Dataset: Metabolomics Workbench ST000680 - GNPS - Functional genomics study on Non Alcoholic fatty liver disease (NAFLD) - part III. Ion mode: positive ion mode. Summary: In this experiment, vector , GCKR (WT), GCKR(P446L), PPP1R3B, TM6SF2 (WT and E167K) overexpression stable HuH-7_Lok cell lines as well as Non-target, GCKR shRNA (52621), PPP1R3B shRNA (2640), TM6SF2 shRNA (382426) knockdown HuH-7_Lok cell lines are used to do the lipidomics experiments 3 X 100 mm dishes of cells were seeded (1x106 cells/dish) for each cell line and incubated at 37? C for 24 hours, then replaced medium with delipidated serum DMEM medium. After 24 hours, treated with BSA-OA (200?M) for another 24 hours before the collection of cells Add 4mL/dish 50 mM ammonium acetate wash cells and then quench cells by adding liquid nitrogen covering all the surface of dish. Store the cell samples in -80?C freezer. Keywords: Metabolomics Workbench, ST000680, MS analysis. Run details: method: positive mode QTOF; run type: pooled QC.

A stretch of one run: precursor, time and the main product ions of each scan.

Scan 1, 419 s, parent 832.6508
```
- 184.073 : 12
- 774.601 : 100
- 832.648 : 28
```

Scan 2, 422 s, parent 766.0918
```
- 164.006 : 5
- 184.072 : 10
- 339.289 : 7
- 625.519 : 100
- 627.515 : 5
- 723.480 : 14
- 744.546 : 6
```

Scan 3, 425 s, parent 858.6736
```
- 184.072 : 12
- 630.554 : 5
- 675.531 : 6
- 799.522 : 4
- 800.618 : 100
```

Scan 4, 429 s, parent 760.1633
```
- 184.073 : 100
- 618.554 : 17
- 619.555 : 11
```

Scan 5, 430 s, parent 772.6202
```
- 184.072 : 14
- 629.550 : 9
- 630.551 : 15
- 631.557 : 100
```

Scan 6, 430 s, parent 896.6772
```
- 184.074 : 13
- 755.600 : 4
- 812.618 : 17
- 813.623 : 93
- 838.633 : 100
- 896.668 : 44
```

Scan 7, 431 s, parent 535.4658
```
- 252.270 : 8
- 253.270 : 8
- 264.268 : 96
- 265.272 : 100
- 282.280 : 13
- 283.284 : 15
- 505.524 : 8
- 517.522 : 26
```

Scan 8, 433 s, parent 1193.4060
```
- 184.072 : 5
- 751.526 : 6
- 788.616 : 70
- 789.623 : 5
- 810.594 : 100
- 1193.411 : 40
```

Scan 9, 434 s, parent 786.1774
```
- 184.073 : 100
```

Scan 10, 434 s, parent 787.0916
```
- 184.073 : 100
- 185.076 : 8
```

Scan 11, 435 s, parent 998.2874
```
- 221.084 : 1
- 223.065 : 1
- 266.998 : 1
- 281.051 : 5
- 297.083 : 1
- 341.018 : 6
- 355.070 : 16
- 371.101 : 17
- 415.035 : 1
- 429.089 : 12
- 445.120 : 12
- 503.107 : 7
- 519.138 : 2
- 963.258 : 10
- 998.289 : 100
```

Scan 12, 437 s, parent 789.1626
```
- 125.000 : 7
- 184.073 : 100
- 185.076 : 10
```

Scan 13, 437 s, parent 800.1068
```
- 184.073 : 84
- 313.280 : 7
- 339.290 : 16
- 603.532 : 30
- 605.538 : 4
- 621.545 : 8
- 627.534 : 11
- 628.537 : 9
- 656.571 : 6
- 658.583 : 12
- 751.508 : 8
- 752.526 : 13
- 781.652 : 4
- 788.619 : 100
- 789.625 : 88
- 800.103 : 37
```

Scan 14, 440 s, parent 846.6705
```
- 184.073 : 10
- 705.576 : 10
- 788.617 : 100
- 846.662 : 27
```

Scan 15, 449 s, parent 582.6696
```
- 59.064 : 4
- 257.245 : 5
- 285.240 : 4
- 309.240 : 17
- 311.259 : 27
- 313.274 : 100
- 339.292 : 11
- 547.477 : 76
- 549.496 : 7
- 564.559 : 9
- 565.465 : 5
```

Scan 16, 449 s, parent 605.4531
```
- 147.116 : 3
- 159.080 : 3
- 193.041 : 3
- 213.164 : 4
- 215.144 : 8
- 223.053 : 14
- 241.065 : 4
- 271.207 : 18
- 279.115 : 48
- 297.127 : 7
- 335.178 : 32
- 343.088 : 6
- 353.188 : 3
- 437.132 : 5
- 493.199 : 8
- 549.257 : 7
- 587.496 : 3
- 605.458 : 100
```

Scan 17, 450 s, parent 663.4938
```
- 383.132 : 1
- 391.333 : 1
- 439.204 : 4
- 495.269 : 13
- 551.332 : 14
- 607.391 : 17
- 628.519 : 1
- 645.611 : 1
- 661.342 : 1
- 661.385 : 1
- 663.488 : 100
```

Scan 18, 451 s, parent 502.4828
```
- 283.263 : 100
- 345.297 : 18
- 485.462 : 22
- 502.480 : 26
```

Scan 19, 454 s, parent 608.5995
```
- 285.239 : 4
- 309.242 : 18
- 311.258 : 6
- 313.275 : 9
- 328.083 : 4
- 339.289 : 100
- 341.306 : 11
- 383.140 : 6
- 384.146 : 8
- 439.209 : 9
- 440.210 : 22
- 495.271 : 17
- 496.266 : 77
- 551.322 : 5
- 552.331 : 67
- 573.484 : 86
- 591.498 : 7
```

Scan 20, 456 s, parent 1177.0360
```
- 311.258 : 16
- 313.274 : 13
- 339.292 : 22
- 512.503 : 4
- 513.509 : 6
- 549.491 : 29
- 575.504 : 44
- 584.525 : 30
- 593.515 : 11
- 610.539 : 100
- 1177.041 : 59
```

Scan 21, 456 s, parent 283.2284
```
- 57.072 : 41
- 85.064 : 6
- 123.080 : 4
- 125.094 : 4
- 167.104 : 9
- 223.171 : 100
- 283.228 : 21
```

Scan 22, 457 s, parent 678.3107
```
- 184.074 : 20
- 291.240 : 15
- 339.302 : 11
- 341.306 : 100
- 563.531 : 43
- 580.524 : 87
- 660.638 : 46
- 663.451 : 85
```

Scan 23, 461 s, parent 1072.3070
```
- 221.082 : 1
- 223.061 : 1
- 267.000 : 2
- 281.050 : 5
- 297.083 : 1
- 341.019 : 5
- 355.070 : 17
- 371.100 : 16
- 415.033 : 1
- 429.090 : 12
- 445.122 : 13
- 503.108 : 6
- 519.144 : 2
- 577.134 : 1
- 1021.266 : 1
- 1037.269 : 12
- 1072.311 : 100
```

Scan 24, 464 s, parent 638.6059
```
- 337.274 : 8
- 338.278 : 13
- 339.287 : 25
- 340.294 : 33
- 341.296 : 20
- 602.522 : 4
- 603.526 : 100
- 621.538 : 18
```

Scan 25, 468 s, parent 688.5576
```
- 149.023 : 11
- 265.254 : 6
- 313.265 : 6
- 339.285 : 20
- 340.291 : 43
- 341.294 : 23
- 365.298 : 15
- 366.302 : 9
- 366.319 : 7
- 367.321 : 5
- 388.295 : 8
- 389.291 : 5
- 393.365 : 11
- 415.311 : 6
- 653.509 : 11
- 653.549 : 30
- 671.539 : 100
- 671.606 : 5
```

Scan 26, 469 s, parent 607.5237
```
- 121.103 : 6
- 135.112 : 6
- 233.231 : 11
- 251.234 : 6
- 269.253 : 10
- 313.271 : 11
- 325.271 : 52
- 327.289 : 21
- 339.289 : 71
- 383.138 : 30
- 431.050 : 6
- 439.207 : 52
- 439.233 : 11
- 495.268 : 84
- 551.329 : 100
- 589.519 : 96
- 589.542 : 47
- 589.580 : 16
```

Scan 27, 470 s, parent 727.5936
```
- 59.063 : 7
- 295.188 : 5
- 607.451 : 8
- 607.486 : 2
- 642.503 : 2
- 667.463 : 3
- 667.481 : 6
- 667.494 : 21
- 668.483 : 3
- 668.507 : 6
- 685.427 : 4
- 686.447 : 40
- 709.539 : 2
- 727.596 : 100
```

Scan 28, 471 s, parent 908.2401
```
- 147.065 : 1
- 221.081 : 1
- 223.066 : 2
- 267.001 : 2
- 281.050 : 5
- 297.086 : 2
- 341.019 : 5
- 355.069 : 17
- 371.102 : 16
- 429.089 : 8
- 445.120 : 12
- 503.112 : 1
- 519.125 : 1
- 519.154 : 2
- 521.136 : 1
- 908.236 : 100
```

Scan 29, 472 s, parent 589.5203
```
- 313.276 : 4
- 314.278 : 10
- 315.279 : 12
- 316.284 : 6
- 552.505 : 1
- 553.511 : 2
- 554.512 : 29
- 572.524 : 3
- 589.521 : 100
```

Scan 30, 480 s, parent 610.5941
```
- 309.245 : 5
- 311.261 : 25
- 313.276 : 16
- 337.277 : 6
- 339.292 : 54
- 341.293 : 4
- 341.310 : 10
- 355.079 : 4
- 575.504 : 100
- 577.526 : 4
- 592.634 : 7
- 593.506 : 8
```

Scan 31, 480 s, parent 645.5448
```
- 271.242 : 1
- 289.254 : 4
- 339.290 : 13
- 341.304 : 1
- 363.290 : 1
- 553.496 : 2
- 627.537 : 11
- 643.485 : 1
- 645.539 : 100
```

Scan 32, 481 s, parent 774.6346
```
- 184.074 : 16
- 633.585 : 26
- 774.626 : 100
```

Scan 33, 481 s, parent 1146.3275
```
- 221.085 : 2
- 266.999 : 2
- 281.052 : 8
- 297.083 : 1
- 341.019 : 8
- 355.071 : 24
- 371.103 : 24
- 415.035 : 2
- 429.090 : 22
- 445.122 : 19
- 503.109 : 8
- 519.141 : 4
- 577.126 : 2
- 651.148 : 1
- 889.243 : 1
- 1095.261 : 2
- 1111.294 : 24
- 1146.330 : 100
```

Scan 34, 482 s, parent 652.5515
```
- 268.259 : 1
- 314.274 : 3
- 327.288 : 3
- 328.293 : 5
- 329.296 : 4
- 353.266 : 7
- 355.287 : 2
- 365.295 : 2
- 378.306 : 1
- 379.310 : 2
- 381.300 : 22
- 409.337 : 3
- 547.471 : 6
- 575.505 : 4
- 617.543 : 19
- 634.627 : 10
- 635.549 : 8
- 652.560 : 100
```

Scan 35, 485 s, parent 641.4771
```
- 339.289 : 10
- 340.293 : 25
- 341.296 : 29
- 342.299 : 13
- 604.538 : 7
- 605.542 : 11
- 606.544 : 100
- 624.552 : 8
```

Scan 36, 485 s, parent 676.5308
```
- 197.081 : 6
- 285.258 : 11
- 303.267 : 17
- 325.275 : 5
- 339.290 : 100
- 377.305 : 75
- 641.549 : 89
- 659.561 : 95
```

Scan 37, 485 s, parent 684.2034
```
- 147.065 : 1
- 207.033 : 3
- 221.085 : 5
- 267.001 : 2
- 281.052 : 3
- 295.104 : 2
- 341.017 : 18
- 355.069 : 10
- 400.988 : 2
- 429.090 : 27
- 489.056 : 1
- 684.203 : 100
```

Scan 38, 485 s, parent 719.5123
```
- 321.209 : 24
- 377.238 : 2
- 578.524 : 2
- 604.535 : 2
- 659.493 : 33
- 719.517 : 100
```

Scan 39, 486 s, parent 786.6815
```
- 184.073 : 100
- 606.619 : 43
- 624.627 : 67
```

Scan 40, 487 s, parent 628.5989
```
- 250.253 : 3
- 262.253 : 29
- 264.270 : 2
- 280.264 : 4
- 327.289 : 6
- 328.293 : 11
- 329.296 : 7
- 339.290 : 5
- 340.295 : 10
- 341.298 : 7
- 592.533 : 2
- 593.543 : 42
- 598.595 : 2
- 610.594 : 8
- 611.558 : 3
- 628.600 : 100
```

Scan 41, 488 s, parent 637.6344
```
- 265.276 : 7
- 289.261 : 6
- 313.271 : 28
- 314.274 : 28
- 339.294 : 36
- 340.296 : 9
- 341.303 : 13
- 363.295 : 9
- 364.297 : 11
- 365.313 : 11
- 525.176 : 6
- 602.521 : 75
- 603.534 : 100
- 619.613 : 26
- 619.653 : 8
- 620.536 : 18
- 621.552 : 7
- 637.634 : 20
```

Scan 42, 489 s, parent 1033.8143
```
- 413.265 : 32
- 643.526 : 100
- 1015.783 : 6
- 1033.800 : 65
```

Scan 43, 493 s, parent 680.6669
```
- 439.202 : 4
- 495.266 : 19
- 551.328 : 22
- 607.392 : 32
- 663.455 : 100
- 680.661 : 5
```

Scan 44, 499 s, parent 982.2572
```
- 223.066 : 1
- 267.000 : 1
- 281.051 : 3
- 297.082 : 2
- 341.021 : 4
- 355.069 : 12
- 371.101 : 13
- 415.032 : 1
- 429.091 : 7
- 445.123 : 10
- 503.114 : 2
- 519.142 : 3
- 895.692 : 1
- 982.256 : 100
```

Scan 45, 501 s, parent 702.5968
```
- 245.225 : 4
- 303.259 : 6
- 329.284 : 5
- 339.285 : 30
- 367.316 : 5
- 381.338 : 5
- 391.317 : 4
- 403.317 : 11
- 403.341 : 4
- 417.332 : 11
- 620.534 : 66
- 655.561 : 8
- 667.558 : 100
- 685.577 : 56
- 685.623 : 6
```

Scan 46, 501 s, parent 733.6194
```
- 59.064 : 11
- 71.061 : 7
- 86.074 : 6
- 184.071 : 100
- 185.072 : 7
- 616.607 : 9
- 700.465 : 8
- 731.192 : 4
```

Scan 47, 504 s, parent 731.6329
```
- 59.063 : 9
- 69.047 : 2
- 86.096 : 1
- 184.071 : 4
- 184.082 : 4
- 185.077 : 1
- 295.197 : 1
- 341.293 : 1
- 341.308 : 1
- 590.625 : 2
- 630.605 : 5
- 630.638 : 3
- 646.556 : 4
- 671.507 : 1
- 671.580 : 7
- 731.628 : 100
```

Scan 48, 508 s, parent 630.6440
```
- 252.269 : 14
- 264.268 : 100
- 282.280 : 24
- 600.605 : 10
- 612.610 : 36
```

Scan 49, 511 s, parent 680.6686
```
- 381.300 : 28
- 409.331 : 35
- 439.204 : 5
- 495.267 : 18
- 551.329 : 23
- 575.504 : 27
- 607.391 : 34
- 645.571 : 9
- 663.453 : 100
- 663.577 : 5
```

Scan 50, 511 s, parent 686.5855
```
- 149.024 : 27
- 167.034 : 6
- 205.085 : 8
- 279.158 : 30
- 391.285 : 100
```

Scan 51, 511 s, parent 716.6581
```
- 325.289 : 7
- 339.290 : 41
- 343.298 : 12
- 393.337 : 5
- 417.336 : 18
- 681.582 : 100
- 699.595 : 83
```

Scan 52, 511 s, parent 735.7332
```
- 59.063 : 1
- 88.112 : 19
- 184.073 : 7
- 185.077 : 2
- 262.250 : 1
- 264.270 : 4
- 367.343 : 1
- 612.598 : 1
- 630.614 : 14
- 648.624 : 5
- 648.649 : 3
- 675.523 : 2
- 721.593 : 1
- 735.734 : 100
```

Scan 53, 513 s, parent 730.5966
```
- 184.077 : 6
- 367.338 : 8
- 385.341 : 17
- 407.318 : 9
- 409.331 : 11
- 433.319 : 5
- 589.542 : 4
- 625.545 : 4
- 645.535 : 5
- 670.609 : 6
- 670.637 : 3
- 672.557 : 13
- 672.609 : 8
- 695.566 : 2
- 713.562 : 3
- 713.588 : 5
- 713.634 : 3
- 730.600 : 100
```

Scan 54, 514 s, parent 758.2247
```
- 147.065 : 2
- 184.076 : 1
- 207.031 : 2
- 221.085 : 3
- 267.001 : 1
- 281.051 : 16
- 295.102 : 1
- 326.966 : 1
- 341.018 : 7
- 355.068 : 5
- 415.036 : 5
- 429.087 : 8
- 475.004 : 1
- 503.106 : 14
- 741.204 : 1
- 758.225 : 100
```

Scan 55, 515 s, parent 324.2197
```
- 139.013 : 5
- 149.025 : 78
- 205.086 : 20
- 279.159 : 23
- 324.220 : 100
```

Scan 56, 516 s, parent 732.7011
```
- 59.062 : 9
- 184.072 : 71
- 339.296 : 3
- 369.354 : 3
- 647.607 : 6
- 672.626 : 7
- 697.596 : 9
- 697.621 : 3
- 732.699 : 100
```

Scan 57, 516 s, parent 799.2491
```
- 59.062 : 9
- 167.030 : 2
- 184.065 : 2
- 391.283 : 5
- 391.305 : 1
- 392.292 : 4
- 545.449 : 5
- 549.472 : 1
- 695.597 : 3
- 695.628 : 4
- 739.559 : 3
- 799.246 : 100
```

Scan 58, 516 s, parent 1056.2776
```
- 223.061 : 1
- 266.997 : 2
- 281.053 : 3
- 297.083 : 1
- 339.287 : 1
- 341.020 : 4
- 355.070 : 13
- 371.101 : 16
- 415.047 : 1
- 429.091 : 8
- 445.122 : 12
- 503.117 : 2
- 519.136 : 2
- 603.535 : 2
- 1056.279 : 100
```

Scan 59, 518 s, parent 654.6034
```
- 327.290 : 6
- 339.289 : 17
- 341.306 : 5
- 353.306 : 5
- 355.322 : 18
- 367.324 : 6
- 619.568 : 100
- 637.575 : 7
- 654.608 : 59
```

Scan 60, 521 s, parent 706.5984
```
- 59.063 : 6
- 184.073 : 2
- 245.230 : 1
- 263.242 : 1
- 381.299 : 2
- 383.321 : 1
- 385.348 : 2
- 407.317 : 11
- 409.330 : 24
- 435.350 : 4
- 437.359 : 2
- 573.477 : 1
- 601.518 : 11
- 630.624 : 4
- 671.574 : 2
- 689.578 : 2
- 706.604 : 100
```

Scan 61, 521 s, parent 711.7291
```
- 59.063 : 8
- 88.113 : 17
- 383.339 : 6
- 407.315 : 3
- 431.302 : 12
- 623.476 : 5
- 624.629 : 5
- 693.598 : 6
- 711.733 : 100
```

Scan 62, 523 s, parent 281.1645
```
- 123.031 : 4
- 149.023 : 59
- 150.026 : 85
- 151.028 : 100
- 206.089 : 7
- 207.091 : 19
- 281.165 : 26
```

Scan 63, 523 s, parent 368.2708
```
- 88.113 : 100
- 89.116 : 57
- 90.115 : 10
- 159.109 : 5
- 199.965 : 11
- 323.308 : 22
- 350.215 : 6
```

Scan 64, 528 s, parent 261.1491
```
- 98.976 : 100
- 99.979 : 7
- 139.998 : 5
- 141.003 : 31
- 159.001 : 66
- 159.990 : 5
- 160.014 : 44
- 201.082 : 6
- 226.192 : 7
```

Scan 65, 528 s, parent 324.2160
```
- 67.050 : 2
- 149.021 : 48
- 205.086 : 21
- 205.101 : 4
- 279.160 : 42
- 307.209 : 4
- 324.219 : 100
```

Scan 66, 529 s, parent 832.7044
```
- 533.421 : 10
- 535.437 : 2
- 545.454 : 4
- 547.476 : 6
- 549.482 : 3
- 549.503 : 3
- 559.438 : 2
- 561.455 : 11
- 563.464 : 7
- 573.490 : 6
- 575.506 : 16
- 577.522 : 5
- 601.529 : 2
- 691.652 : 13
- 750.575 : 3
- 797.654 : 10
- 815.678 : 8
- 832.695 : 100
```

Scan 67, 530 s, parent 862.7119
```
- 545.456 : 6
- 547.472 : 8
- 549.485 : 2
- 563.462 : 1
- 573.487 : 16
- 575.506 : 9
- 576.497 : 1
- 577.515 : 2
- 601.512 : 2
- 809.705 : 2
- 827.709 : 30
- 845.732 : 2
- 862.720 : 100
```

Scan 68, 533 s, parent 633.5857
```
- 252.269 : 10
- 253.271 : 7
- 264.268 : 100
- 265.272 : 75
- 282.279 : 16
- 283.282 : 11
- 603.624 : 9
- 615.624 : 42
```

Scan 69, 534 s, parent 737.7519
```
- 88.112 : 22
- 264.268 : 3
- 614.611 : 1
- 632.636 : 16
- 650.639 : 8
- 702.581 : 1
- 720.514 : 1
- 735.382 : 1
- 737.750 : 100
```

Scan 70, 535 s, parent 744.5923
```
- 197.078 : 7
- 339.289 : 10
- 343.302 : 5
- 363.275 : 6
- 367.318 : 12
- 381.354 : 5
- 393.341 : 4
- 421.364 : 30
- 445.311 : 6
- 445.365 : 9
- 603.529 : 63
- 629.545 : 5
- 709.612 : 100
- 726.672 : 5
- 727.622 : 98
```

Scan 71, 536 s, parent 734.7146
```
- 59.062 : 6
- 184.072 : 20
- 409.331 : 8
- 435.348 : 14
- 437.363 : 18
- 463.378 : 28
- 465.392 : 6
- 491.410 : 15
- 517.424 : 5
- 519.439 : 9
- 547.476 : 16
- 575.498 : 4
- 601.523 : 9
- 629.554 : 4
- 633.633 : 5
- 658.648 : 4
- 699.611 : 4
- 734.714 : 100
```

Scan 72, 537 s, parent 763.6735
```
- 59.063 : 9
- 88.113 : 7
- 101.109 : 3
- 184.073 : 8
- 185.075 : 1
- 414.262 : 1
- 447.336 : 3
- 578.500 : 1
- 578.523 : 2
- 658.625 : 3
- 658.671 : 4
- 676.651 : 2
- 676.682 : 1
- 745.580 : 1
- 761.142 : 1
- 763.668 : 100
```

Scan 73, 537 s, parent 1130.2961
```
- 223.062 : 1
- 266.996 : 1
- 281.049 : 2
- 297.084 : 1
- 341.019 : 4
- 355.069 : 10
- 369.934 : 1
- 371.100 : 13
- 415.040 : 1
- 429.084 : 8
- 445.120 : 11
- 503.103 : 2
- 519.138 : 2
- 1130.301 : 100
```

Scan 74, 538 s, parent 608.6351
```
- 240.268 : 6
- 258.291 : 2
- 268.301 : 11
- 286.302 : 2
- 313.137 : 1
- 337.267 : 1
- 339.283 : 1
- 340.357 : 3
- 340.382 : 1
- 368.391 : 3
- 496.274 : 2
- 552.345 : 1
- 590.617 : 20
- 608.631 : 100
```
